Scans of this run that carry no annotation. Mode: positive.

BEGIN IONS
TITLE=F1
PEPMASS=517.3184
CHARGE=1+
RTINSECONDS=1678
251.2367 8
377.3855 41
389.4621 8
391.3928 25
401.4027 7
404.7213 7
417.4875 7
429.4667 7
435.4839 10
454.5464 9
461.5141 22
471.2769 10
473.4652 11
481.5496 12
482.2811 15
485.5776 9
498.8835 35
499.6807 100
END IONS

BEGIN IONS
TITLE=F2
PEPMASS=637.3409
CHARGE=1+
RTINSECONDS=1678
165.0311 13
241.0622 7
297.1251 12
353.1876 96
525.2180 24
581.2797 100
637.3428 96
END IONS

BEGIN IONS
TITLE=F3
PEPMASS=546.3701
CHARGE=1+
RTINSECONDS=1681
383.4731 4
403.4298 4
441.5293 5
458.7264 5
459.4142 39
460.6575 5
461.7958 6
483.5780 9
487.5186 15
488.4475 6
501.4925 8
503.8788 4
510.6685 9
511.5557 7
527.6431 26
528.6135 45
529.5625 100
537.6652 7
END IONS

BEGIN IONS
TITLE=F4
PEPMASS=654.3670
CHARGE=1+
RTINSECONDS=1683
195.0988 10
196.2242 100
197.0744 5
582.0151 5
582.7737 19
591.6624 5
594.6315 8
595.6905 6
596.5117 4
635.9050 4
636.7712 26
637.5612 99
645.6298 8
END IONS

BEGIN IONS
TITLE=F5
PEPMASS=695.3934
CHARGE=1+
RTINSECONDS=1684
102.1277 100
353.1873 6
581.2789 12
637.3407 31
695.3831 4
END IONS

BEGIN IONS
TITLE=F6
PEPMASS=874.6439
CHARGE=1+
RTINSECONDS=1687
311.3716 53
443.5161 4
689.8971 20
856.9153 9
857.8787 100
END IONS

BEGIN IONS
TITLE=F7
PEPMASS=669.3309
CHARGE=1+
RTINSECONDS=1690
181.0257 15
245.0934 5
283.1088 5
301.1558 13
313.1197 11
369.1823 80
501.1438 4
557.2057 44
613.2684 100
669.3307 41
END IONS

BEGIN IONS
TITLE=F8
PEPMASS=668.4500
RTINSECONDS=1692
138.1590 15
210.2319 100
517.6813 7
534.7685 6
567.8209 7
594.6141 13
595.6953 14
601.5724 11
613.5101 15
634.6995 5
650.6647 10
651.6660 6
END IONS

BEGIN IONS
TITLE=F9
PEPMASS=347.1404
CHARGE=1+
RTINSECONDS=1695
165.1631 7
291.2482 100
292.0836 6
END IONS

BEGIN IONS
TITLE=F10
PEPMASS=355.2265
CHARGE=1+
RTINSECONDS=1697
103.0940 12
109.1229 5
115.1504 5
123.0875 5
171.1801 4
175.1068 8
269.2544 8
281.3466 5
284.2562 5
295.3381 7
299.2736 100
313.3163 5
327.4056 7
END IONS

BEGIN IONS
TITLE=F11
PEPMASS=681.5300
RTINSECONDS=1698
117.0906 4
133.0860 30
177.1118 9
376.2553 5
510.3687 28
594.4255 100
681.5311 16
END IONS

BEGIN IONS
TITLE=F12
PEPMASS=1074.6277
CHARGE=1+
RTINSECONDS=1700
549.4263 27
609.5248 7
628.2333 8
792.7341 9
833.6697 100
901.6451 6
902.3212 7
978.4139 8
988.0697 6
989.6884 15
1013.2170 7
1014.7598 12
1016.8016 9
1031.1328 8
1039.9332 5
1043.4517 8
1056.7869 18
1057.8785 18
END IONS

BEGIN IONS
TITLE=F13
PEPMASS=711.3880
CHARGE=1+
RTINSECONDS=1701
594.7969 14
595.6675 55
596.7516 10
626.0160 5
637.5981 8
650.4985 6
651.5923 8
652.9188 6
653.6235 100
654.6339 4
674.8583 7
675.9110 6
692.8412 6
693.6958 18
694.6094 15
END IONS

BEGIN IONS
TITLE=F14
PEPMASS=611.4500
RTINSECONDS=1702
149.0443 11
221.0836 19
222.0836 12
239.0949 13
240.0951 7
281.0505 7
282.0501 6
285.0100 10
286.0092 7
299.0611 12
300.0616 9
309.2791 11
355.0693 67
356.0697 100
401.9844 5
416.0376 12
490.0559 5
594.4260 6
END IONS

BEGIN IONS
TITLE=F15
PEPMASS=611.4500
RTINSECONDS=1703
355.1927 17
356.2332 24
594.5865 100
END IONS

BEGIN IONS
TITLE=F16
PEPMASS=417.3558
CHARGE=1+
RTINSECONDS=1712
119.1486 5
129.1416 5
131.0370 10
149.0694 21
167.1463 100
358.4409 6
361.2882 22
399.4617 54
400.4787 5
END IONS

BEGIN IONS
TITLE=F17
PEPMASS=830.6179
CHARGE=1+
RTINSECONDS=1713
812.9037 17
813.8451 100
END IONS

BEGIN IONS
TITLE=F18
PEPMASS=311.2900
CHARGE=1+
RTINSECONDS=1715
123.1447 100
143.1581 86
157.2057 21
163.0645 29
169.2004 15
179.2268 28
191.1875 51
209.0589 21
227.2496 32
237.2871 19
247.2958 15
251.2570 27
254.2776 17
263.8699 16
265.2642 22
276.2196 16
283.3062 14
294.2631 41
END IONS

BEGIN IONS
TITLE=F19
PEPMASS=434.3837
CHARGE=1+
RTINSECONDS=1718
320.3518 5
321.1866 5
322.9980 15
325.0937 6
346.1962 4
349.0224 6
377.4326 5
378.3633 9
389.4229 8
416.4808 92
417.4803 100
END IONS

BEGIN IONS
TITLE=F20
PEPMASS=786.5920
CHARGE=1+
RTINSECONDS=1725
133.0858 10
184.0731 55
311.2943 100
END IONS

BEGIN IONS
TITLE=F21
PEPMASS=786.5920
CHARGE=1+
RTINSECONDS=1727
184.1154 6
768.8389 11
769.7920 100
END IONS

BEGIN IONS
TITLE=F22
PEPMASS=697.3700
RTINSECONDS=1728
102.1277 33
103.1309 7
311.2955 4
525.1797 4
577.5173 13
581.2415 4
599.4987 13
637.3038 100
END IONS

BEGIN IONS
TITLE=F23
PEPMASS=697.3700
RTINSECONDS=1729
594.5795 6
599.6934 14
637.5275 100
638.5903 19
639.6199 5
640.5876 6
678.7059 5
679.6974 6
680.6807 4
END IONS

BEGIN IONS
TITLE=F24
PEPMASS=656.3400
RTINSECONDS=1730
133.0859 13
227.2001 100
639.3107 70
END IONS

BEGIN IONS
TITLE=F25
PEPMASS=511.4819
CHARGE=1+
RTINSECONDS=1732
371.3881 7
384.4104 11
385.4688 12
399.4911 8
426.4207 9
427.4733 30
448.4837 15
450.4396 10
451.4444 41
454.2133 7
455.4090 17
465.5478 8
470.0332 12
475.4440 22
483.4052 7
493.5052 100
494.5587 39
503.4153 10
END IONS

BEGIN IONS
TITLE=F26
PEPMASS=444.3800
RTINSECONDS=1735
137.1768 5
223.0450 21
224.2158 10
345.4193 10
359.2234 12
360.3846 9
370.6720 8
374.4187 6
380.8127 6
384.3362 18
385.2955 14
387.3722 13
388.4103 100
398.4882 8
400.4382 7
408.6836 14
410.6599 6
428.4307 6
END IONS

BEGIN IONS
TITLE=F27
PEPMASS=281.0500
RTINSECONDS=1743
97.1325 27
123.1044 63
123.9619 21
125.0190 22
126.1489 25
138.1669 22
139.1228 19
151.0915 18
166.2156 100
182.2274 75
205.1957 47
206.1433 62
207.2331 75
237.2856 20
239.2355 22
245.2235 52
246.2492 26
250.1379 13
END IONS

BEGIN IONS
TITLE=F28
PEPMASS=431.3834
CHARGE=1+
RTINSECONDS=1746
163.2074 12
173.1657 17
191.2297 5
209.2630 12
211.2036 4
227.2723 15
228.2806 48
244.2187 100
319.0388 10
321.0694 15
343.2019 8
371.4230 5
375.4547 9
385.6695 7
403.4741 9
413.4578 34
END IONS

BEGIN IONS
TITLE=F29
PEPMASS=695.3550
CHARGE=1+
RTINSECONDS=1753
184.1982 13
571.8187 16
593.6242 24
595.6008 14
596.7108 21
597.6763 82
631.8760 14
635.6902 26
637.7860 31
639.6309 42
649.6177 13
650.6778 29
659.7752 26
660.8353 15
663.6804 16
676.8682 38
677.7117 100
678.6869 26
END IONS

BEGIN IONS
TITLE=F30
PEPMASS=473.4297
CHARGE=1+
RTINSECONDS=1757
123.0341 5
209.1897 5
225.1112 4
237.2531 12
244.2591 10
286.3211 5
388.3215 8
389.2237 4
399.3283 6
413.4791 16
414.3203 6
415.4386 15
416.2032 5
417.4441 100
437.4276 10
438.4812 6
455.4992 88
456.4171 53
END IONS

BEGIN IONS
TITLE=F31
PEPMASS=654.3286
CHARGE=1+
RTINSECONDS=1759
309.3845 6
388.3938 6
494.5731 6
569.3625 11
570.2792 6
582.5085 10
591.7426 12
594.7473 10
596.8314 9
597.5252 6
598.6089 18
608.7410 12
609.6639 15
618.5110 7
622.9262 5
636.6866 27
637.5213 100
645.7621 9
END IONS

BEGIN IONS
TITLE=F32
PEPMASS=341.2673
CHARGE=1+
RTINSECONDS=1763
97.0518 12
99.1248 11
117.0922 67
118.0978 8
178.2136 7
212.9983 14
227.2418 23
229.2754 56
245.1292 8
268.1926 58
269.1815 8
271.0503 30
276.9439 9
279.3369 8
285.8102 11
290.2554 14
309.9322 9
325.3045 100
END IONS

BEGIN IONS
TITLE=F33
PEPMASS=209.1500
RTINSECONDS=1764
125.1545 11
149.1483 29
167.1570 7
173.1921 100
174.0545 11
END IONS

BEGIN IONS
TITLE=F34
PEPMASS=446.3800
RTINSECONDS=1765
123.1159 51
170.8355 30
184.8195 29
226.1796 76
253.7763 29
263.2596 29
317.1749 100
329.3597 52
331.3956 29
360.0315 66
424.7262 28
END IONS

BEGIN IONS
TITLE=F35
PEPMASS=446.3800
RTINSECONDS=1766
317.3284 13
319.3665 4
320.3925 10
334.7125 5
373.3262 22
383.4038 19
386.3799 8
389.3910 4
390.4478 8
401.4807 13
411.4889 8
427.4657 12
428.5228 54
429.4444 58
430.2252 100
END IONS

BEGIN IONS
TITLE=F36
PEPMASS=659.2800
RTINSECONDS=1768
191.1857 6
285.2197 43
286.2104 30
528.6480 14
529.4431 50
530.3901 100
641.6778 7
END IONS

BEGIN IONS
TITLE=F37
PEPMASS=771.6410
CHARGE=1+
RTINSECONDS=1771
501.5025 22
599.6786 20
630.7756 67
659.4303 26
673.7871 28
686.7112 41
708.8229 23
711.5991 49
712.7750 34
713.6825 35
726.8043 24
727.8828 27
730.0182 22
735.7378 43
739.7357 22
753.0845 23
753.8120 100
754.9998 40
END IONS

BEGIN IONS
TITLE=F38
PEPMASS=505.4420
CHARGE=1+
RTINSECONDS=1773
281.3022 25
393.4571 100
394.1525 5
END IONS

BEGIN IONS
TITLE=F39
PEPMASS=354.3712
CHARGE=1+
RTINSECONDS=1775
103.1133 100
175.1902 69
291.3291 6
337.3988 60
END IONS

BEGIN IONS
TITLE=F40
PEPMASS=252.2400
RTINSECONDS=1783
138.1819 100
153.1945 89
154.1906 8
195.2135 50
END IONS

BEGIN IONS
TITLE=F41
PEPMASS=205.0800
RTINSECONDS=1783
75.9369 5
95.0353 7
112.1256 15
122.9813 9
132.9013 4
135.1737 44
149.1939 100
173.8466 10
184.0658 5
188.1947 12
194.8895 5
END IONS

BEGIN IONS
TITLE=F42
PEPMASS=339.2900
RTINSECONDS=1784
123.1279 4
279.1966 5
297.2319 6
303.3571 29
321.3611 100
322.2695 12
END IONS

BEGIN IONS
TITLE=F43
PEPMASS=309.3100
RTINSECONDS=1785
99.1277 24
109.1452 73
111.1235 40
113.1271 25
123.1213 100
125.1187 30
135.1116 9
137.1553 64
151.1841 50
155.1674 14
163.1979 6
165.1680 62
180.0888 8
225.2288 37
265.2792 9
277.3372 17
292.2690 39
292.8916 6
END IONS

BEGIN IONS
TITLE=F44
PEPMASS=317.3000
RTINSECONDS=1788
93.0546 88
95.0858 51
107.0855 65
109.1008 92
121.1010 69
123.1173 75
135.0812 55
135.1170 80
149.1321 100
163.1468 51
177.1628 58
191.1790 97
205.1225 39
207.7753 38
251.3096 36
253.7757 41
262.0574 40
298.1284 38
END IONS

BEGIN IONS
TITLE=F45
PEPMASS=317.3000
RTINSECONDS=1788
75.0880 27
93.0749 100
123.1484 5
149.1715 12
271.3097 6
300.2933 10
315.1587 4
END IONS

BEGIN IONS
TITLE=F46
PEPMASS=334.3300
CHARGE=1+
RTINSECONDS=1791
208.2489 5
236.2674 4
250.1739 10
278.2824 13
317.3693 100
END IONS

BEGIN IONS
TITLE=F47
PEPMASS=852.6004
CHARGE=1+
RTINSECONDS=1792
199.1727 61
199.8155 6
227.2282 100
227.8352 11
459.4379 6
487.5020 6
834.7645 7
835.7992 43
END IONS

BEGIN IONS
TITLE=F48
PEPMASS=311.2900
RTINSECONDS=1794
149.1686 37
151.1844 90
153.1489 48
223.2347 35
227.0834 85
237.2607 26
247.2774 33
256.2196 49
261.3100 100
265.3263 47
270.2747 33
279.3175 61
END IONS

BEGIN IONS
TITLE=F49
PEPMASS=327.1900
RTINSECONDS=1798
125.1506 10
135.1625 7
137.0888 16
157.1622 7
175.1341 18
177.2027 14
185.1646 5
215.1759 100
251.1045 72
251.9646 7
253.2769 22
253.8965 7
257.2483 17
284.2291 17
285.3260 21
290.8185 11
END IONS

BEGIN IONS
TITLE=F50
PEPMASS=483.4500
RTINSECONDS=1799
255.3185 12
283.0345 4
385.4543 7
395.4824 6
398.2548 6
399.3995 9
409.7007 4
419.6660 7
426.8357 10
435.5170 5
436.9021 5
437.5308 15
440.2814 4
447.5053 7
451.6677 5
465.5171 100
466.5443 41
END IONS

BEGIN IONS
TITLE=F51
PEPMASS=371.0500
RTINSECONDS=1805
195.0685 25
203.1048 5
259.3263 13
269.1423 4
287.1234 7
295.0851 16
311.2271 32
315.3470 33
329.1128 100
329.9168 4
353.3593 59
354.3947 7
355.2449 18
END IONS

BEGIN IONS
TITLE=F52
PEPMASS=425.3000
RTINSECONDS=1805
195.2211 14
219.1855 7
369.3895 100
407.5011 27
END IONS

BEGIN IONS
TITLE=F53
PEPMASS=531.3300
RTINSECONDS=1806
309.1602 7
441.2531 6
475.2604 100
END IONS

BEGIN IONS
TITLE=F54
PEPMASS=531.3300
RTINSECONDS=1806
418.4576 4
475.4483 100
512.6100 4
END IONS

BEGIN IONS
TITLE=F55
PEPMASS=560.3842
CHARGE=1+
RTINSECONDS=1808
473.4581 100
475.4435 9
482.9509 7
497.4482 36
499.5801 10
500.6559 14
501.4796 15
502.5054 13
503.4937 10
504.7103 7
515.5601 26
516.5025 17
523.6876 10
525.5231 12
528.6660 8
541.5819 30
542.7021 67
543.6452 65
END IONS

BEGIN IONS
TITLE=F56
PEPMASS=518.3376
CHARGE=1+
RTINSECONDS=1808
361.1559 15
417.2182 100
473.2810 58
END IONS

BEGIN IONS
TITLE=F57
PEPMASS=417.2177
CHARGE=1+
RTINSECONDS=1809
305.3141 5
319.2952 6
361.3127 100
361.9180 7
363.3332 12
375.3495 11
END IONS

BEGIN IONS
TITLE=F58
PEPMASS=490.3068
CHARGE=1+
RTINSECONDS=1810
377.4117 6
378.4139 10
416.4449 9
434.5243 14
455.4548 6
471.6707 10
472.4807 100
473.4961 37
END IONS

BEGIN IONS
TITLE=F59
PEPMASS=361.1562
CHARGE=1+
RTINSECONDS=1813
101.0854 12
115.0559 5
119.1320 20
137.1134 36
263.2589 7
305.2123 100
307.3103 8
319.2425 8
343.4058 21
END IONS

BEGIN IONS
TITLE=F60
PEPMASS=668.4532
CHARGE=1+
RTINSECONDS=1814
124.1018 11
195.0992 95
196.9921 40
535.5544 17
583.4886 19
605.6929 14
607.6586 12
608.6992 17
609.7112 17
610.7106 100
611.7444 10
612.6168 22
623.6782 11
632.8798 11
650.0135 16
650.7809 59
651.6638 56
659.9279 13
END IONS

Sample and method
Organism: Homo sapiens
Mass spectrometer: LTQ Orbitrap Velos
Preparation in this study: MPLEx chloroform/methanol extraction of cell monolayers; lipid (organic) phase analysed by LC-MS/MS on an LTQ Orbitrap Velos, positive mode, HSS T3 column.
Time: 48 h
Treatment: mock infection
Method: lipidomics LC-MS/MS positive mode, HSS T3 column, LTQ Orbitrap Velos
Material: primary human airway epithelial cells
Title: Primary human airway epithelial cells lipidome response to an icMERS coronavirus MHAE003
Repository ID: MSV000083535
